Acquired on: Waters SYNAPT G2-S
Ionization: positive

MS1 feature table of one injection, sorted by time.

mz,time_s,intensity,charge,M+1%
278.835,87,1.1e2,-,-
207.985,87,9.3e1,-,-
171.964,87,8.7e1,-,-
232.883,87,7.8e1,-,-
118.943,88,2.3e2,-,-
119.086,88,2.2e2,-,-
178.131,88,2.0e2,-,-
132.978,88,1.3e2,-,-
283.048,88,1.0e2,-,-
213.923,88,8.8e1,-,-
215.930,88,7.9e1,-,-
256.887,89,1.7e2,-,-
184.887,89,1.2e2,-,-
195.119,89,1.0e2,-,-
185.030,89,8.2e1,-,-
318.874,89,8.1e1,-,-
219.869,89,7.6e1,-,-
224.926,91,2.0e2,-,-
167.019,91,1.8e2,-,-
188.925,91,1.7e2,-,-
435.166,91,1.5e2,-,-
121.065,91,1.4e2,-,-
208.957,91,1.3e2,-,-
276.910,91,1.3e2,-,-
264.872,91,1.2e2,-,-
169.925,91,1.0e2,-,-
172.973,91,1.0e2,-,-
264.898,91,9.3e1,-,-
232.927,91,9.2e1,-,-
232.945,91,8.8e1,-,-
152.980,92,1.8e2,-,-
245.866,92,1.4e2,-,-
236.878,92,1.2e2,-,-
150.969,92,1.2e2,-,-
203.016,92,9.9e1,-,-
224.918,92,9.4e1,-,-
242.919,92,8.6e1,-,-
274.881,93,1.4e2,-,-
160.121,93,1.3e2,-,-
258.863,93,1.2e2,-,-
